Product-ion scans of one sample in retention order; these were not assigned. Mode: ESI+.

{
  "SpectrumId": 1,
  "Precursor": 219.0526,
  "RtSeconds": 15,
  "msms": [[54.9829, 0.04], [56.9635, 0.16], [71.9498, 0.12], [98.9700, 0.46], [116.9788, 0.28], [134.9879, 0.31], [145.0921, 0.03], [152.9990, 0.04], [159.0245, 0.06], [176.9962, 0.24], [177.0323, 1.00], [195.0044, 0.77], [195.0419, 0.91], [200.0454, 0.07], [202.1071, 0.03], [203.1295, 0.19]]
}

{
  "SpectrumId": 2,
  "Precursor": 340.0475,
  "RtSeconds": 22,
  "msms": [[162.0141, 0.04], [162.0465, 0.04], [162.1117, 1.00], [164.0299, 0.14], [176.0052, 0.10], [176.0636, 0.06], [181.0239, 0.05], [198.0851, 0.04], [198.0979, 0.09], [221.9075, 0.03], [277.9664, 0.03], [278.1041, 0.05], [302.0734, 0.07], [323.1058, 0.12], [335.9007, 0.05]]
}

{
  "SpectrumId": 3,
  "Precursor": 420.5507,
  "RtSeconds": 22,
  "msms": [[80.9456, 0.06], [112.8941, 0.17], [112.9123, 0.04], [114.8910, 0.18], [116.8921, 0.07], [160.0311, 0.03], [162.1114, 1.00], [170.8504, 0.04], [176.0081, 0.04], [176.0539, 0.04], [176.0667, 0.13], [198.1040, 0.03], [222.9101, 0.06], [244.9549, 0.04], [280.8599, 0.08], [288.7764, 0.07], [304.7401, 0.08], [340.1484, 0.05]]
}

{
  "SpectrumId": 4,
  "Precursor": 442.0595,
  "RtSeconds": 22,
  "msms": [[112.8959, 0.20], [160.0337, 0.09], [162.0503, 0.18], [162.1112, 1.00], [176.0051, 0.11], [176.0343, 0.09], [176.0674, 0.37], [181.0272, 0.09], [198.0967, 0.26], [222.9057, 0.20], [244.9557, 0.19], [277.9029, 0.22], [280.9013, 0.11], [285.9790, 0.11], [286.7696, 0.11], [304.7383, 0.21], [340.0677, 0.09], [420.6517, 0.34]]
}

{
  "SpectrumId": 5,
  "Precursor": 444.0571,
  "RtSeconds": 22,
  "msms": [[114.8880, 0.28], [160.0363, 0.35], [162.0483, 0.32], [162.1114, 1.00], [176.0631, 0.47], [198.0947, 0.22], [220.9121, 0.17], [222.9025, 0.24], [244.9604, 0.43], [246.7773, 0.18], [254.8195, 0.27], [260.9337, 0.18], [276.8987, 0.59], [304.7470, 0.46], [338.1146, 0.21], [383.9622, 0.27], [405.9510, 0.31], [420.8228, 0.63]]
}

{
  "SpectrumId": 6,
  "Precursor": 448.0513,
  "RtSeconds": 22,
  "msms": [[160.0334, 0.29], [162.1098, 1.00], [176.0064, 0.14], [176.0631, 0.47], [220.0707, 0.11], [220.9006, 0.11], [222.9019, 0.21], [240.8800, 0.15], [244.9555, 0.89], [277.9082, 0.24], [278.9079, 0.12], [304.7390, 0.17], [340.0625, 0.13], [405.9543, 0.29], [405.9700, 0.19], [420.8403, 0.22], [443.9021, 0.20], [443.9205, 0.20]]
}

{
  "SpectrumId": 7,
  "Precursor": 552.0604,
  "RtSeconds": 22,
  "msms": [[112.8964, 0.30], [114.8971, 0.40], [136.9381, 0.54], [162.1123, 1.00], [165.9679, 0.26], [175.0376, 0.24], [176.0056, 0.34], [208.0147, 0.26], [226.0402, 0.23], [256.8574, 0.31], [277.9051, 0.62], [280.8621, 0.26], [284.9731, 0.52], [300.9426, 0.27], [302.7508, 0.40], [411.9584, 0.68], [441.9178, 0.24], [443.9133, 0.41]]
}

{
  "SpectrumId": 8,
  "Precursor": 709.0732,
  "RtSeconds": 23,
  "msms": [[218.9429, 0.26], [260.9268, 0.48], [276.9008, 1.00], [284.9717, 0.28], [292.8749, 0.97], [300.9452, 0.42], [316.9172, 0.27], [424.9305, 0.23], [440.9069, 0.59], [456.8826, 0.46], [464.9520, 0.17], [472.8612, 0.18], [506.9349, 0.30], [522.9072, 0.47], [554.8568, 0.51], [555.2789, 0.40], [604.9092, 0.76], [605.2428, 0.18]]
}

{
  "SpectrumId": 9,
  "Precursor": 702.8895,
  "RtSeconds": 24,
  "msms": [[218.9428, 0.67], [220.9404, 0.36], [234.9175, 0.37], [236.9153, 0.35], [300.9455, 0.68], [302.9445, 0.39], [316.9205, 0.76], [318.9180, 0.91], [400.9222, 0.35], [464.9536, 0.29], [480.9269, 0.42], [482.9263, 0.65], [498.8963, 0.69], [578.9036, 0.31], [580.8997, 1.00], [596.8723, 0.30], [646.9281, 0.29], [678.8759, 0.94]]
}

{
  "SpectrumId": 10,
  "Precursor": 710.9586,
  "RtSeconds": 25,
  "msms": [[218.9426, 0.54], [234.9154, 0.55], [284.9711, 0.59], [300.9436, 1.00], [316.9200, 0.85], [318.9176, 0.79], [332.8944, 0.47], [334.8925, 0.48], [464.9515, 0.56], [480.9263, 0.41], [482.9271, 0.53], [498.8951, 0.52], [514.8701, 0.72], [546.9535, 0.84], [580.8994, 0.77], [612.8515, 0.73], [678.8743, 0.62], [710.9627, 0.69]]
}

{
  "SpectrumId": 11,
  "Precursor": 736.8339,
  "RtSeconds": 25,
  "msms": [[218.9425, 0.53], [234.9161, 0.52], [236.9147, 0.40], [284.9721, 0.60], [292.8750, 0.39], [300.9452, 0.77], [316.9182, 0.77], [318.9181, 0.61], [334.8905, 0.47], [448.9784, 0.42], [464.9525, 0.50], [514.8728, 0.47], [546.9525, 1.00], [580.8978, 0.60], [612.8496, 0.66], [710.8126, 0.49], [710.9622, 0.67], [736.8336, 0.66]]
}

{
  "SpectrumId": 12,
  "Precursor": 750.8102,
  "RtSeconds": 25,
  "msms": [[218.9430, 0.32], [234.9162, 0.38], [292.8741, 1.00], [294.8727, 0.40], [300.9450, 0.50], [316.9194, 0.61], [472.8529, 0.42], [514.8719, 0.30], [546.9565, 0.36], [554.8608, 0.34], [556.8537, 0.31], [570.8303, 0.38], [612.8508, 0.37], [652.8336, 0.32], [678.8748, 0.33], [710.9571, 0.28], [736.8368, 0.48], [750.8098, 0.65]]
}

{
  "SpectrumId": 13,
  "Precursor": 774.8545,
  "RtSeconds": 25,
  "msms": [[218.9421, 0.30], [234.9160, 0.26], [292.8752, 0.24], [300.9454, 0.29], [316.9192, 1.00], [332.8941, 0.23], [398.9224, 0.23], [414.8960, 0.24], [472.8558, 0.13], [480.9236, 0.33], [496.8974, 0.67], [512.8725, 0.17], [570.8336, 0.12], [578.9027, 0.52], [594.8733, 0.75], [676.8743, 0.37], [750.8071, 0.21], [774.8553, 0.97]]
}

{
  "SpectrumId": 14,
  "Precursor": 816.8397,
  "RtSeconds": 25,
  "msms": [[218.9412, 0.33], [234.9161, 0.29], [292.8737, 0.13], [300.9450, 0.31], [316.9203, 1.00], [332.8938, 0.23], [398.9234, 0.25], [414.8967, 0.18], [480.9256, 0.30], [496.8990, 0.61], [512.8724, 0.16], [554.8553, 0.11], [578.9010, 0.50], [594.8755, 0.66], [610.8500, 0.10], [676.8795, 0.30], [774.8513, 0.73], [816.8375, 0.16]]
}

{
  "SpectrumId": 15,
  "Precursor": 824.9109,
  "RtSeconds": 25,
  "msms": [[218.9427, 0.32], [234.9162, 0.33], [300.9455, 0.67], [316.9190, 0.98], [332.8942, 0.31], [398.9212, 0.31], [414.8989, 0.33], [464.9494, 0.33], [480.9267, 0.63], [496.8976, 0.70], [546.9495, 0.31], [562.9264, 0.36], [578.9014, 0.56], [594.8754, 0.65], [644.9330, 0.40], [676.8803, 0.35], [774.8569, 0.81], [824.9097, 1.00]]
}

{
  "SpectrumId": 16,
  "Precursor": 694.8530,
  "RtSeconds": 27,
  "msms": [[136.9403, 0.17], [176.8741, 0.18], [218.9423, 0.61], [234.9163, 0.39], [236.9131, 0.29], [284.9709, 0.30], [292.8715, 0.29], [300.9447, 1.00], [316.9208, 0.68], [318.9188, 0.35], [334.8910, 0.21], [398.9238, 0.26], [416.8981, 0.24], [464.9466, 0.36], [514.8708, 0.42], [554.8562, 0.23], [596.8779, 0.20], [694.8436, 0.17]]
}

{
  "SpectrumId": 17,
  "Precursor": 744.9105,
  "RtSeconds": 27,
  "msms": [[176.8749, 0.19], [218.9422, 0.68], [234.9178, 0.38], [236.9154, 0.33], [284.9709, 0.22], [292.8735, 0.40], [300.9463, 1.00], [316.9188, 0.73], [318.9173, 0.56], [332.8973, 0.28], [334.8897, 0.26], [382.9492, 0.24], [398.9218, 0.19], [416.8957, 0.28], [464.9479, 0.35], [514.8745, 0.36], [554.8542, 0.18], [596.8790, 0.37]]
}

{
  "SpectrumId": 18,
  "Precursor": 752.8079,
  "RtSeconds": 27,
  "msms": [[218.9424, 0.81], [234.9146, 0.37], [284.9733, 0.40], [292.8755, 0.38], [300.9450, 1.00], [316.9196, 0.80], [318.9187, 0.43], [334.8965, 0.32], [392.9002, 0.22], [398.9189, 0.25], [416.8986, 0.36], [464.9488, 0.40], [496.8983, 0.26], [498.8975, 0.31], [512.8707, 0.21], [514.8771, 0.37], [694.8312, 0.21], [744.8961, 0.39]]
}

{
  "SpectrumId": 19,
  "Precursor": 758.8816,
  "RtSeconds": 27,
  "msms": [[218.9414, 0.55], [234.9168, 0.43], [292.8737, 0.39], [294.8711, 0.34], [300.9467, 1.00], [316.9189, 0.89], [318.9165, 0.56], [332.8920, 0.40], [398.9188, 0.45], [464.9493, 0.37], [480.9263, 0.37], [496.9020, 0.77], [514.8698, 0.47], [594.8788, 0.39], [596.8712, 0.41], [744.9266, 0.37], [752.7983, 0.39], [758.8795, 0.56]]
}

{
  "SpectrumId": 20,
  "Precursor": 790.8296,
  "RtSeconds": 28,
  "msms": [[218.9420, 0.28], [292.8767, 0.33], [300.9467, 0.88], [316.9197, 1.00], [332.8919, 0.31], [398.9249, 0.32], [464.9518, 0.26], [472.8556, 0.24], [480.9237, 0.32], [496.8946, 0.36], [562.9338, 0.28], [578.9067, 0.22], [594.8712, 0.39], [652.8352, 0.33], [694.8616, 0.22], [695.1508, 0.23], [744.8900, 0.32], [758.8824, 0.34]]
}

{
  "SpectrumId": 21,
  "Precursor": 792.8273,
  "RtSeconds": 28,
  "msms": [[218.9401, 0.38], [234.9158, 0.59], [292.8746, 0.37], [300.9464, 0.82], [316.9203, 1.00], [318.9214, 0.46], [332.8889, 0.28], [398.9205, 0.35], [416.8978, 0.28], [425.1306, 0.43], [480.9299, 0.60], [496.9041, 0.49], [498.8796, 0.40], [578.9030, 0.48], [596.8793, 0.27], [662.8990, 0.27], [744.9147, 0.40], [758.8716, 0.36]]
}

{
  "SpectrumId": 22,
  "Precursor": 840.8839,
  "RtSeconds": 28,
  "msms": [[218.9428, 0.43], [234.9197, 0.41], [292.8758, 0.31], [300.9467, 0.46], [316.9197, 1.00], [318.9180, 0.40], [398.9197, 0.35], [425.1280, 0.27], [455.1595, 0.29], [464.9470, 0.31], [496.8943, 0.40], [498.8985, 0.30], [514.8676, 0.40], [562.9266, 0.46], [596.8674, 0.35], [660.8962, 0.31], [732.7836, 0.27], [758.8802, 0.64]]
}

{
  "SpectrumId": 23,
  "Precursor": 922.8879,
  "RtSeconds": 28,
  "msms": [[218.9402, 0.37], [300.9456, 1.00], [316.9185, 0.78], [332.8936, 0.35], [398.9239, 0.43], [414.8921, 0.42], [425.1378, 0.54], [453.1830, 0.43], [464.9546, 0.40], [480.9241, 0.64], [496.8953, 0.62], [514.8590, 0.35], [578.8996, 0.95], [594.8682, 0.47], [596.8713, 0.42], [610.8458, 0.54], [732.7986, 0.67], [758.8950, 0.49]]
}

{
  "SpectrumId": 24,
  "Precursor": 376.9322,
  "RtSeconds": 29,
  "msms": [[114.8902, 0.03], [114.8985, 0.11], [136.9402, 1.00], [137.0699, 0.20], [138.9367, 0.08], [176.8729, 0.03], [274.9738, 0.05], [278.8960, 0.05], [278.9601, 0.17], [290.8812, 0.04], [294.8762, 0.07], [294.9283, 0.09], [294.9433, 0.04], [376.9350, 0.31]]
}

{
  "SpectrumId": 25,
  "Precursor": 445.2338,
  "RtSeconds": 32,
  "msms": [[59.0628, 0.58], [175.1327, 0.02], [389.2525, 0.03], [409.1601, 1.00], [425.3094, 0.11], [442.3351, 0.08], [445.2314, 0.40]]
}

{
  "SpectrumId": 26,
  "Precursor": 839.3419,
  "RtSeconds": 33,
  "msms": [[425.1357, 0.33], [453.1658, 1.00], [521.3081, 0.05], [839.3381, 0.17]]
}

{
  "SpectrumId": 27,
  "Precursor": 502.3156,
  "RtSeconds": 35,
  "msms": [[88.1138, 0.72], [175.1333, 0.02], [415.2110, 0.02], [437.1926, 0.28], [473.2624, 0.33], [483.3531, 0.11], [500.3788, 0.19], [502.3153, 1.00]]
}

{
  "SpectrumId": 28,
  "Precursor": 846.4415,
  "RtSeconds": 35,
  "msms": [[119.0863, 0.14], [135.0811, 0.05], [281.1389, 0.12], [295.1178, 0.03], [397.2005, 0.03], [415.2106, 1.00], [432.2372, 0.63], [502.3163, 0.02], [558.4209, 0.02], [846.4395, 0.44]]
}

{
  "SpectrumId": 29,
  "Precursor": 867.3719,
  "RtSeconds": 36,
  "msms": [[415.2117, 0.03], [451.7231, 0.05], [453.1662, 1.00], [454.0588, 0.12], [454.0797, 0.06], [454.2450, 0.08], [454.3790, 0.10], [454.4102, 0.10], [454.5553, 0.26], [454.7213, 0.19], [454.8806, 0.14], [455.0573, 0.09], [867.3670, 0.40]]
}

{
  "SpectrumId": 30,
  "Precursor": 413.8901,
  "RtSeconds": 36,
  "msms": [[115.0522, 0.07], [135.0437, 0.31], [143.0477, 0.28], [151.1064, 0.04], [159.0450, 0.02], [161.0589, 0.04], [171.0436, 0.15], [173.0595, 0.07], [201.0536, 0.89], [286.1429, 1.00]]
}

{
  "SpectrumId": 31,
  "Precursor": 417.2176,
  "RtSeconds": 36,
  "msms": [[115.0561, 0.04], [117.0704, 0.03], [119.0853, 1.00], [120.0883, 0.66], [121.0917, 0.17], [135.0431, 0.04], [135.0780, 0.07], [136.0853, 0.03], [143.0480, 0.06], [159.0397, 0.02], [171.0442, 0.04], [173.0587, 0.05], [201.0539, 0.38], [286.1422, 0.43], [397.1847, 0.03], [417.2183, 0.27]]
}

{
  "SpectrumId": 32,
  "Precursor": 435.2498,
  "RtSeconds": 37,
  "msms": [[117.0670, 0.05], [119.0850, 1.00], [120.0883, 0.86], [121.0915, 0.24], [122.0962, 0.07], [135.0791, 0.37], [136.0825, 0.34], [137.0855, 0.16], [171.0441, 0.05], [201.0533, 0.62], [229.0023, 0.05], [282.1375, 0.07], [283.1429, 0.09], [286.1438, 0.81], [417.2173, 0.89], [417.2646, 0.06], [418.2209, 0.82], [435.2461, 0.15]]
}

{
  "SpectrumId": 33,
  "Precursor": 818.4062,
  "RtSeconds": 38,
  "msms": [[119.0849, 0.11], [135.0786, 0.03], [281.1367, 0.05], [387.1797, 0.14], [404.2051, 0.09], [415.2101, 0.81], [432.2364, 0.37], [454.1669, 0.04], [460.2663, 0.14], [516.3295, 0.04], [599.4349, 0.07], [616.4604, 0.32], [637.3902, 1.00], [818.4146, 0.12]]
}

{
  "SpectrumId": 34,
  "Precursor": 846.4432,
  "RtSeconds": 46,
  "msms": [[119.0857, 0.10], [135.0804, 0.03], [281.1383, 0.08], [415.2106, 1.00], [432.2376, 0.50], [437.1936, 0.04], [846.4418, 0.22]]
}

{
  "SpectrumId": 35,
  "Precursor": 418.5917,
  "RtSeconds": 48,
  "msms": [[115.0520, 0.03], [117.0705, 0.04], [118.0743, 0.02], [119.0857, 1.00], [120.0885, 0.96], [121.0922, 0.33], [122.0941, 0.05], [133.0643, 0.43], [134.0667, 0.05], [135.0803, 0.11], [136.0832, 0.08], [137.0874, 0.08], [147.0626, 0.03], [231.1043, 0.02], [237.1620, 0.04], [249.1115, 0.13], [267.1223, 0.11], [284.1455, 0.03]]
}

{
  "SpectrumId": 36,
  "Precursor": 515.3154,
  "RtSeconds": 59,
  "msms": [[59.0623, 0.26], [119.0859, 0.01], [133.0858, 0.01], [371.2294, 0.01], [372.2319, 0.01], [409.1731, 0.01], [416.2145, 0.01], [470.2638, 0.01], [497.2973, 0.01], [498.3708, 0.04], [515.3121, 1.00]]
}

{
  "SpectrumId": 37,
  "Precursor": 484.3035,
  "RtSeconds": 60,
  "msms": [[88.1132, 0.28], [133.0861, 0.10], [177.1096, 0.05], [279.2318, 0.05], [283.1763, 0.04], [317.2490, 0.05], [327.2007, 0.21], [333.2759, 0.04], [385.3446, 0.07], [389.3400, 0.15], [395.3292, 0.08], [403.3562, 0.56], [413.3401, 0.45], [421.3667, 0.08], [431.3507, 0.90], [449.3628, 0.70], [467.3700, 0.87], [484.3044, 1.00]]
}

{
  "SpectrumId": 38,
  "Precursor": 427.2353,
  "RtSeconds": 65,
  "msms": [[59.0629, 0.89], [119.0855, 0.09], [141.0676, 0.04], [149.0233, 1.00], [167.0325, 0.03], [191.0699, 0.10], [277.0838, 0.13], [321.2413, 0.66], [335.1003, 0.06], [351.1016, 0.53], [391.1628, 0.44], [391.1831, 0.26], [391.2166, 0.07], [391.2908, 0.14], [427.2353, 0.07]]
}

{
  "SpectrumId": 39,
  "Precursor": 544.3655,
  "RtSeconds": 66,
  "msms": [[184.0726, 0.29], [468.3089, 0.06], [500.3138, 0.03], [518.3228, 0.46], [524.3140, 0.07], [525.1802, 0.02], [542.3227, 1.00]]
}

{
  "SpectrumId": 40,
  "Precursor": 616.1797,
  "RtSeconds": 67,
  "msms": [[133.0843, 0.05], [184.0723, 0.11], [229.2168, 0.03], [415.2539, 0.07], [468.3045, 0.06], [500.3087, 0.04], [518.3201, 0.41], [524.3098, 0.08], [537.4208, 0.03], [542.3224, 1.00], [542.4370, 0.03], [544.3353, 0.41], [555.4117, 0.20], [557.1620, 0.09], [572.3436, 0.04], [572.4365, 0.59], [599.4312, 0.06], [616.1740, 0.59]]
}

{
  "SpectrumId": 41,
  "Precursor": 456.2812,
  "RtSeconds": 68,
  "msms": [[59.0626, 0.13], [133.0638, 0.07], [135.0794, 0.07], [149.0235, 0.06], [156.1383, 0.06], [199.0714, 0.23], [199.1092, 0.04], [209.0803, 0.05], [263.1290, 0.48], [274.2729, 0.19], [279.1601, 0.05], [299.1626, 0.44], [341.0963, 0.04], [358.2031, 0.07], [397.1993, 0.80], [399.2032, 0.04], [399.2499, 1.00], [442.2610, 0.24]]
}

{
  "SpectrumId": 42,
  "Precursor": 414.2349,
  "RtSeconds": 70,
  "msms": [[101.0225, 0.03], [119.0861, 0.33], [129.0550, 0.04], [133.0642, 0.21], [135.0799, 0.35], [145.1000, 0.04], [149.0230, 0.05], [149.0947, 0.04], [156.0936, 0.03], [157.1006, 0.04], [171.1170, 0.03], [199.1089, 0.03], [201.1282, 0.03], [207.1012, 0.17], [263.1281, 0.30], [301.1417, 0.16], [397.2017, 1.00], [414.2328, 0.03]]
}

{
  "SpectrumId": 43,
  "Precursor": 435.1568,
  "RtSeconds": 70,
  "msms": [[133.0627, 0.05], [135.0792, 0.05], [149.0933, 0.04], [159.1154, 0.02], [199.1106, 0.07], [201.1262, 0.03], [207.0999, 0.19], [263.1265, 0.27], [279.1573, 0.03], [301.1354, 0.11], [324.2191, 0.03], [397.2006, 1.00], [414.2325, 0.04], [414.2555, 0.02], [414.2680, 0.03], [419.1853, 0.37], [419.3166, 0.03], [435.1549, 0.29]]
}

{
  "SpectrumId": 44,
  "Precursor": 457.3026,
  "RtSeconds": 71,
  "msms": [[59.0626, 0.35], [133.0650, 0.02], [135.0781, 0.02], [149.0949, 0.04], [161.1292, 0.08], [201.1369, 0.04], [207.1012, 0.12], [263.1266, 0.38], [301.1388, 0.11], [355.2281, 0.03], [397.2016, 1.00], [414.2555, 0.04], [414.3015, 0.05], [419.1815, 0.40], [421.3739, 0.02], [435.1546, 0.45], [457.3006, 0.19]]
}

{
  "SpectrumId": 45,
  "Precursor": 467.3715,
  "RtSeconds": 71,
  "msms": [[149.0986, 0.02], [156.1389, 0.04], [157.1390, 0.03], [161.1348, 0.04], [199.1114, 0.04], [201.1262, 0.07], [207.1007, 0.13], [263.1291, 0.31], [265.1281, 0.02], [301.1418, 0.14], [355.2181, 0.02], [397.2009, 1.00], [414.2742, 0.03], [414.2886, 0.06], [419.1826, 0.36], [435.1577, 0.53], [457.3009, 0.24], [467.3690, 0.03]]
}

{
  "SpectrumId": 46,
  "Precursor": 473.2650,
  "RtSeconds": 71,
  "msms": [[59.0625, 0.62], [119.0912, 0.04], [159.1201, 0.03], [161.1298, 0.04], [199.1114, 0.06], [207.1012, 0.06], [263.1268, 0.21], [301.1367, 0.06], [397.2021, 1.00], [399.2357, 0.05], [414.2338, 0.06], [419.1849, 0.56], [435.1563, 0.45], [449.3312, 0.03], [457.2582, 0.04], [457.2943, 0.31], [467.2410, 0.09], [473.2629, 0.35]]
}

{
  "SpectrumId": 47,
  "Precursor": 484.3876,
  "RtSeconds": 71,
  "msms": [[88.1135, 0.10], [133.0825, 0.15], [201.1289, 0.10], [207.0985, 0.11], [263.1285, 0.23], [263.2344, 0.07], [301.1407, 0.18], [397.1992, 1.00], [419.1851, 0.44], [431.3435, 0.07], [435.1575, 0.43], [449.3585, 0.14], [457.2693, 0.08], [457.3021, 0.32], [467.3708, 0.29], [473.2651, 0.60], [473.3808, 0.08], [484.3848, 0.20]]
}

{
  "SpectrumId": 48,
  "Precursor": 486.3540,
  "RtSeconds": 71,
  "msms": [[88.1122, 0.67], [177.1126, 0.08], [263.1256, 0.30], [301.1440, 0.08], [396.3546, 0.09], [397.1992, 1.00], [414.3446, 0.10], [419.1812, 0.55], [431.3506, 0.10], [435.1542, 0.61], [449.3596, 0.10], [457.3060, 0.29], [467.3450, 0.10], [467.3676, 0.29], [473.2660, 0.40], [473.2941, 0.13], [484.3888, 0.63], [486.3563, 0.45]]
}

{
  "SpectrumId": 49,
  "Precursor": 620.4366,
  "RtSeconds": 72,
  "msms": [[184.0726, 0.31], [277.2171, 0.04], [397.2036, 0.03], [435.1476, 0.07], [467.3761, 0.02], [473.2566, 0.02], [486.3550, 0.04], [502.3310, 0.04], [511.3885, 0.04], [520.2836, 0.02], [520.3399, 1.00], [528.4092, 0.07], [559.3776, 0.03], [576.3129, 0.02], [576.4119, 0.14], [603.4112, 0.02], [620.4355, 0.07]]
}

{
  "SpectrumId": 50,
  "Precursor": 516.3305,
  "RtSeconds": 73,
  "msms": [[104.1081, 0.03], [119.0860, 0.04], [133.0643, 0.04], [135.0796, 0.05], [146.9830, 0.04], [149.0959, 0.04], [156.0907, 0.03], [171.1169, 0.04], [199.1101, 0.05], [207.1015, 0.26], [217.1264, 0.03], [263.1266, 0.26], [311.2584, 0.05], [379.3048, 0.09], [396.3358, 0.05], [397.2003, 1.00], [455.2539, 0.03], [457.2333, 0.23]]
}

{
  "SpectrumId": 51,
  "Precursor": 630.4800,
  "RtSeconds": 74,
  "msms": [[184.0732, 0.18], [507.2508, 0.04], [516.3064, 0.02], [532.2849, 0.03], [550.3270, 0.06], [566.3227, 0.09], [568.3400, 1.00], [630.4775, 0.14]]
}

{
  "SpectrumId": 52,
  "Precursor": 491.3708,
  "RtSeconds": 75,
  "msms": [[124.9974, 0.08], [133.0638, 0.33], [133.0808, 0.05], [166.0641, 0.06], [187.1118, 0.03], [231.1022, 0.07], [249.1073, 0.04], [321.1469, 0.13], [421.1852, 0.14], [421.2285, 1.00], [491.3737, 0.16]]
}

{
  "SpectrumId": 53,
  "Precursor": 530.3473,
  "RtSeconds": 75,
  "msms": [[88.1135, 0.16], [133.0627, 0.05], [184.0725, 0.16], [249.1113, 0.06], [263.2423, 0.06], [299.2659, 0.13], [317.2665, 0.06], [321.1429, 0.07], [385.2724, 0.46], [421.2348, 0.53], [467.2752, 0.11], [491.2859, 0.08], [491.3246, 0.57], [508.2816, 0.17], [526.2880, 1.00], [526.3429, 0.18], [526.3891, 0.05], [526.4265, 0.07]]
}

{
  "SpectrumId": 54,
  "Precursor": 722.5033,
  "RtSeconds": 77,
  "msms": [[133.0851, 0.04], [175.1036, 0.02], [177.1113, 0.04], [184.0725, 0.02], [247.2078, 0.02], [415.2549, 0.15], [499.2195, 0.19], [526.3276, 0.08], [544.3372, 1.00], [558.2941, 0.96], [558.3799, 0.03], [569.4243, 0.06], [586.3381, 0.03], [586.4501, 0.55], [617.1793, 0.05], [705.4739, 0.06], [722.5010, 0.61]]
}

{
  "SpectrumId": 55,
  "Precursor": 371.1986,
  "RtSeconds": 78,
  "msms": [[57.0737, 0.05], [59.0618, 0.04], [101.0615, 0.04], [128.0756, 0.03], [133.0630, 0.12], [147.0818, 0.03], [147.1157, 0.19], [159.0175, 0.37], [215.0838, 0.09], [229.1026, 0.05], [249.1619, 0.07], [256.2655, 0.04], [274.2737, 1.00], [325.2694, 0.05], [371.1960, 0.71]]
}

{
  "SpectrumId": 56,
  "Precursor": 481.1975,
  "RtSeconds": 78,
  "msms": [[147.1171, 0.04], [199.0707, 0.10], [219.1231, 0.02], [274.2748, 0.20], [299.1626, 0.18], [306.2718, 0.04], [337.2734, 0.88], [342.2404, 0.02], [371.1998, 0.30], [399.2509, 0.44], [399.3317, 0.04], [405.1644, 0.19], [460.2810, 0.10], [465.2230, 0.36], [465.2592, 0.04], [465.3414, 0.05], [478.3020, 1.00], [481.2002, 0.15]]
}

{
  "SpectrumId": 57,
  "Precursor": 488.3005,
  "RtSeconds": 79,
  "msms": [[133.0642, 0.52], [135.0798, 0.09], [184.0723, 0.40], [231.1011, 0.10], [249.1116, 0.39], [274.2746, 0.11], [309.1702, 0.14], [337.2736, 0.37], [371.1973, 0.17], [399.2508, 0.20], [405.1655, 0.07], [464.3145, 0.09], [465.2214, 0.16], [465.3604, 0.07], [478.2933, 0.44], [481.1984, 0.16], [482.3232, 1.00], [488.3014, 0.29]]
}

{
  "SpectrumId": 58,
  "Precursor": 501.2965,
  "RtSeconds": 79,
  "msms": [[59.0613, 0.13], [184.0723, 0.39], [249.1104, 0.07], [311.2526, 0.02], [337.2729, 0.06], [371.1993, 0.02], [399.2423, 0.03], [465.2226, 0.03], [476.3168, 0.08], [478.2904, 0.05], [478.3191, 0.02], [482.3244, 0.16], [488.3018, 0.06], [494.3227, 1.00], [501.2972, 0.09]]
}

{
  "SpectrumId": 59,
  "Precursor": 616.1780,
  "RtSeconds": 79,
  "msms": [[184.0733, 0.17], [249.1112, 0.05], [337.2741, 0.08], [399.2508, 0.06], [465.2227, 0.04], [476.3125, 0.06], [476.3340, 0.05], [478.3091, 0.04], [482.3220, 0.22], [488.3036, 0.16], [494.3251, 1.00], [501.2968, 0.11], [501.3854, 0.04], [531.2464, 0.10], [573.4003, 0.05], [590.3196, 0.36], [590.4229, 0.17], [616.1733, 0.24]]
}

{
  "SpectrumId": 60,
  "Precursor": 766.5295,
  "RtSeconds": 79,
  "msms": [[133.0844, 0.04], [184.0715, 0.16], [249.1126, 0.04], [309.1698, 0.05], [337.2743, 0.09], [476.3143, 0.08], [478.3039, 0.05], [481.2031, 0.06], [482.3212, 0.14], [488.3051, 0.08], [494.3224, 1.00], [501.2941, 0.13], [531.2396, 0.10], [557.1569, 0.09], [590.3205, 0.20], [590.4255, 0.24], [616.1761, 0.36], [766.5298, 0.30]]
}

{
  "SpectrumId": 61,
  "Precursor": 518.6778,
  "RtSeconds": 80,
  "msms": [[104.1134, 0.08], [119.0877, 0.18], [124.9980, 0.12], [184.0717, 1.00], [501.2566, 0.04], [501.4051, 0.13]]
}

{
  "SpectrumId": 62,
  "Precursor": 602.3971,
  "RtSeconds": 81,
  "msms": [[184.0727, 0.14], [185.0757, 0.04], [186.0773, 0.03], [504.3351, 0.08], [520.3380, 0.03], [522.3459, 1.00], [544.3395, 0.35], [602.3923, 0.03]]
}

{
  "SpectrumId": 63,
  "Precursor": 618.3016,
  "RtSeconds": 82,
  "msms": [[104.1083, 0.02], [184.0731, 0.08], [337.2056, 0.04], [443.1896, 0.03], [473.1989, 0.04], [499.2089, 0.03], [502.2602, 0.08], [502.3268, 0.02], [504.3338, 0.06], [520.3405, 0.03], [522.3463, 0.75], [526.3300, 0.04], [542.3129, 0.03], [544.3398, 0.85], [558.2858, 0.17], [602.3303, 0.18], [602.3911, 0.10], [618.3073, 1.00]]
}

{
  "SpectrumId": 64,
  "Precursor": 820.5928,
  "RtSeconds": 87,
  "msms": [[133.0857, 0.03], [177.1118, 0.03], [542.3194, 0.08], [547.3313, 0.13], [635.3824, 0.09], [732.5464, 1.00], [820.5981, 0.92]]
}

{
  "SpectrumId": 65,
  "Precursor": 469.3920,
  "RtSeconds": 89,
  "msms": [[133.1001, 0.03], [147.1164, 0.03], [149.1308, 0.04], [153.1265, 0.03], [263.2354, 0.05], [291.2308, 0.17], [331.3358, 0.03], [349.1699, 0.04], [349.3468, 0.08], [367.1757, 0.05], [367.3564, 0.12], [397.3441, 0.13], [405.3752, 0.04], [409.2218, 0.03], [415.3564, 0.77], [433.3665, 0.72], [451.3783, 0.16], [469.3886, 1.00]]
}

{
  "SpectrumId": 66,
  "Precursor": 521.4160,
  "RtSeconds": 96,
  "msms": [[146.9815, 0.03], [184.0731, 0.06], [313.2728, 0.07], [459.2484, 0.65], [498.3496, 0.02], [512.4168, 0.04], [517.3715, 0.03], [518.3222, 1.00]]
}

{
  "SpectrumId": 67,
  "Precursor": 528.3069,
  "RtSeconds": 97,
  "msms": [[184.0726, 0.13], [185.0768, 0.03], [313.2732, 0.06], [459.2461, 0.76], [498.3462, 0.04], [503.3321, 0.04], [512.4125, 0.04], [517.3688, 0.04], [518.3215, 1.00], [521.3411, 0.52], [528.3108, 0.07]]
}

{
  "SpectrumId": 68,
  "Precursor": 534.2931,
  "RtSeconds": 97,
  "msms": [[104.1088, 0.03], [184.0736, 0.04], [313.2766, 0.04], [387.2869, 0.03], [459.2478, 0.40], [461.2428, 0.02], [462.2594, 0.02], [475.2188, 0.19], [478.2622, 0.01], [498.3521, 0.02], [510.2907, 0.01], [512.4161, 0.05], [517.3727, 0.05], [518.3203, 0.66], [521.3417, 0.36], [528.3040, 0.08], [528.4199, 0.02], [534.2949, 1.00]]
}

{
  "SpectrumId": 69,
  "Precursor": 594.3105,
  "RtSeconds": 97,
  "msms": [[104.1067, 0.02], [184.0731, 0.19], [478.2615, 0.02], [509.2649, 0.20], [511.2702, 0.02], [528.3449, 0.08], [534.2914, 0.07], [546.3537, 1.00], [552.3408, 0.05], [568.3367, 0.36], [570.3546, 0.54], [594.3077, 0.44]]
}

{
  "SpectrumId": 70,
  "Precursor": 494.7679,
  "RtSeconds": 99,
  "msms": [[133.0858, 0.04], [177.1111, 0.07], [239.1490, 0.02], [283.1750, 0.72], [451.3623, 0.19], [468.3885, 1.00]]
}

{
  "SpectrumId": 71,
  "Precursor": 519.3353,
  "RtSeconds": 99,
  "msms": [[104.1069, 0.07], [146.9806, 0.07], [283.1749, 0.27], [313.2751, 0.03], [314.2773, 0.08], [451.3625, 0.11], [459.2472, 0.17], [460.2514, 1.00], [468.3876, 0.59]]
}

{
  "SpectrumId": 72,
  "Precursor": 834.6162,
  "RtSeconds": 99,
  "msms": [[133.0867, 0.03], [177.1118, 0.02], [184.0730, 0.52], [460.2549, 0.02], [504.3451, 0.06], [519.3251, 0.08], [522.3550, 1.00], [635.3834, 0.07], [834.6142, 0.76]]
}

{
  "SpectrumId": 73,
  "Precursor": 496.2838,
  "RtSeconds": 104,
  "msms": [[86.0978, 0.04], [104.1079, 0.17], [125.0001, 0.07], [184.0732, 1.00], [258.1099, 0.03], [313.2744, 0.09], [419.2558, 0.03], [478.3296, 0.56], [494.7566, 0.05]]
}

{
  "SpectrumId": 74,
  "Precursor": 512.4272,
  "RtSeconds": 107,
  "msms": [[89.0607, 0.02], [133.0852, 0.07], [177.1113, 0.03], [184.0728, 0.25], [185.0763, 0.08], [327.2012, 0.22], [479.3333, 0.11], [495.3922, 0.07], [497.3433, 1.00]]
}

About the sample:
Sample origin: Homo sapiens
Material: plasma
Title: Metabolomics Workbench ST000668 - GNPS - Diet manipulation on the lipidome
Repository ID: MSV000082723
